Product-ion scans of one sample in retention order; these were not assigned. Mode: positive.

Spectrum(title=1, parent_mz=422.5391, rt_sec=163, peaks=[(131.0022,608),(134.9941,49),(149.0122,1000),(150.0143,66),(167.0232,365),(169.0209,48),(288.9815,53),(377.0145,55),(393.9732,99),(413.9744,78),(415.9714,60)])

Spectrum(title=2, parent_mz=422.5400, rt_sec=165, peaks=[(58.9579,71),(98.9762,67),(112.9919,58),(119.0008,108),(130.9782,67),(131.0021,731),(134.9968,60),(149.0117,1000),(167.0223,551),(267.9821,65),(289.9427,59),(331.9518,57),(393.9730,92),(413.9745,80)])

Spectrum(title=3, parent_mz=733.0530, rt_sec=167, peaks=[(112.9933,43),(115.0357,44),(131.0015,339),(149.0120,306),(167.0230,229),(377.0178,382),(397.0325,67),(602.0233,161),(622.0267,1000),(623.0368,124),(624.0436,41),(641.0046,49),(644.0117,358)])

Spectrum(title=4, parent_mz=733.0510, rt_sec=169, peaks=[(115.0353,53),(131.0018,223),(149.0125,387),(167.0232,178),(377.0199,337),(386.0244,124),(397.0288,48),(602.0180,94),(622.0276,1000),(623.0264,149),(641.0048,62),(644.0104,254),(645.0152,55),(697.9860,45)])

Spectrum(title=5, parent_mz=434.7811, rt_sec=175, peaks=[(81.0719,113),(102.0911,565),(123.1163,322),(128.1080,62),(145.0496,175),(162.0779,73),(202.1072,1000),(203.1108,143),(228.1286,87),(284.1856,153),(285.1844,69),(335.2299,73),(385.2667,89),(434.7775,76)])

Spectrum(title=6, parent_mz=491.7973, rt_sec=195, peaks=[(102.0935,94),(123.1172,307),(145.0496,269),(159.0670,111),(184.1321,153),(202.1060,1000),(203.1078,140),(216.1225,672),(228.1224,117),(284.1866,202),(285.1823,220),(384.7392,117),(391.7413,78),(485.2822,91)])

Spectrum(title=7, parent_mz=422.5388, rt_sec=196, peaks=[(98.9763,139),(100.9922,81),(112.9928,88),(116.9838,87),(131.0015,999),(134.9989,91),(149.0123,1000),(153.0061,127),(167.0227,718),(223.0493,86),(289.9421,97),(331.9565,114),(373.9643,100),(393.9611,95)])

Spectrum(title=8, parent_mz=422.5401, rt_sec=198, peaks=[(98.9767,204),(112.9889,130),(119.0001,208),(131.0017,1000),(134.9981,85),(149.0127,953),(167.0237,744),(202.1080,125),(223.0457,75),(289.9507,117),(331.9536,117),(393.9704,181),(413.9794,121),(415.9796,81)])

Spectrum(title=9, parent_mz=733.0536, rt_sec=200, peaks=[(131.0023,420),(149.0118,514),(167.0201,177),(377.0174,459),(386.0258,78),(602.0184,86),(622.0272,1000),(623.0436,54),(640.9948,67),(644.0084,358),(697.9930,54)])

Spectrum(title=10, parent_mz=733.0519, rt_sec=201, peaks=[(115.0356,80),(131.0022,325),(149.0122,408),(167.0239,193),(377.0191,442),(386.0254,129),(397.0271,52),(602.0218,77),(622.0283,1000),(623.0342,141),(640.9889,54),(644.0058,226)])

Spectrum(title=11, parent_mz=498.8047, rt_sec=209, peaks=[(102.0905,123),(123.1168,275),(159.0651,262),(166.1561,73),(176.0928,115),(184.1351,94),(202.1063,491),(216.1229,1000),(242.1382,80),(284.1886,67),(285.1840,281),(391.7465,160),(485.2884,131),(498.8099,164)])

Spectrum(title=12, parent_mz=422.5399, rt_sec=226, peaks=[(98.9767,201),(112.9910,67),(116.9852,78),(131.0015,886),(149.0124,1000),(153.0042,75),(167.0222,636),(202.1077,268),(287.9452,79),(331.9580,80),(333.9467,73),(373.9631,82),(377.0154,73),(393.9751,120)])

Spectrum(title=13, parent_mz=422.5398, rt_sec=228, peaks=[(98.9747,104),(100.9906,123),(112.9913,152),(131.0015,1000),(132.0031,66),(134.9933,88),(149.0117,893),(167.0225,542),(202.1088,111),(245.9378,75),(351.9582,67),(373.9684,64),(393.9727,96),(413.9760,75)])

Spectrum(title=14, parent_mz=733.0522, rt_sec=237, peaks=[(115.0366,59),(131.0015,221),(149.0124,478),(167.0225,252),(185.0355,52),(223.0451,55),(376.7444,89),(377.0162,384),(386.0204,131),(397.0344,81),(602.0252,209),(622.0295,1000),(623.0333,182),(644.0082,285)])

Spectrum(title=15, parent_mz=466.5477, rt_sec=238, peaks=[(98.9761,364),(123.1172,253),(143.0957,374),(149.0114,392),(202.1101,1000),(216.1259,350),(250.1554,225)])

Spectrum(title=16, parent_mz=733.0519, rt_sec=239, peaks=[(115.0348,61),(131.0019,210),(149.0114,387),(167.0247,203),(377.0179,397),(386.0217,111),(540.0294,56),(602.0165,89),(621.9647,94),(622.0264,1000),(623.0399,107),(624.0385,49),(644.0052,323)])

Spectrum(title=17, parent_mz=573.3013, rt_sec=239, peaks=[(123.1167,103),(145.0491,114),(202.1073,1000),(203.1108,90),(573.3037,229)])

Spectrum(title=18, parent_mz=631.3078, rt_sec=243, peaks=[(123.1170,201),(125.0944,118),(202.1063,230),(260.1121,178),(326.1958,144),(333.1655,67),(373.1971,1000),(374.1980,136),(399.2114,56),(631.3057,514)])

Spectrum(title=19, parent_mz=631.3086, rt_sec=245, peaks=[(123.1179,141),(203.0535,123),(204.0575,40),(260.1133,1000),(261.1062,82),(631.3079,306)])

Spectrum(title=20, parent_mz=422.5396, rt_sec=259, peaks=[(98.9750,105),(112.9905,60),(119.0012,73),(131.0024,857),(134.9969,61),(149.0127,1000),(150.0161,50),(167.0239,574),(333.9467,52),(371.9701,63),(393.9699,79),(413.9810,56),(415.9756,88)])

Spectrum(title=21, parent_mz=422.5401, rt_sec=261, peaks=[(98.9758,93),(112.9932,104),(123.1157,58),(131.0013,644),(149.0125,1000),(150.0139,65),(167.0242,492),(204.0398,49),(328.9991,64),(329.9590,54),(373.9669,49),(391.9678,53)])

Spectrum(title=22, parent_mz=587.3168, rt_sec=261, peaks=[(123.1167,250),(125.0958,152),(159.0677,84),(202.1084,150),(216.1231,1000),(217.1264,166),(242.1377,88),(326.1935,119),(373.1979,370),(374.2021,46),(558.0138,105),(587.3139,309)])

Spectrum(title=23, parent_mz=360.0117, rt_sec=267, peaks=[(144.3166,228),(318.1255,1000)])

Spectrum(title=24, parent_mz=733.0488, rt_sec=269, peaks=[(131.0027,239),(149.0121,390),(167.0227,105),(377.0190,237),(386.0252,53),(602.0289,99),(622.0268,1000),(623.0224,60),(644.0107,365),(677.9919,52)])

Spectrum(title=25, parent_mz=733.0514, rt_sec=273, peaks=[(131.0012,393),(149.0119,464),(167.0233,333),(377.0164,391),(386.0229,145),(602.0256,195),(622.0270,1000),(623.0518,140),(644.0148,549)])

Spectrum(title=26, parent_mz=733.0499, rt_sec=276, peaks=[(130.9997,239),(149.0123,434),(167.0236,161),(377.0156,345),(378.0186,61),(386.0221,157),(602.0273,118),(622.0286,1000),(623.0383,125),(641.0059,62),(644.0077,514)])

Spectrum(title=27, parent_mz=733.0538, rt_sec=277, peaks=[(115.0352,119),(131.0020,639),(149.0113,552),(167.0220,215),(169.0188,140),(376.4589,98),(377.0190,573),(386.0240,153),(602.0239,115),(622.0280,1000),(623.0375,261),(644.0073,887),(645.0167,105)])

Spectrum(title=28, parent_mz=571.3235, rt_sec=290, peaks=[(123.1174,83),(145.0493,103),(162.0766,69),(202.1073,1000),(203.1105,120),(228.1238,52),(284.1909,41),(571.3231,193)])

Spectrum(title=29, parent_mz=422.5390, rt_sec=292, peaks=[(98.9749,146),(112.9888,95),(131.0017,714),(134.9991,72),(149.0119,1000),(153.0047,69),(167.0227,510),(309.9553,60),(317.9968,84),(333.9508,67),(339.0008,65),(391.9737,82),(393.9704,74),(413.9731,117)])

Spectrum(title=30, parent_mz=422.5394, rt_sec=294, peaks=[(98.9746,82),(112.9920,88),(116.9852,69),(119.0007,67),(131.0011,748),(134.9960,71),(149.0122,1000),(167.0211,468),(185.0308,53),(331.9586,59),(351.9618,82),(377.0365,55),(393.9700,83),(415.9782,68)])

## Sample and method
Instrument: maXis
Run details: run type: blank
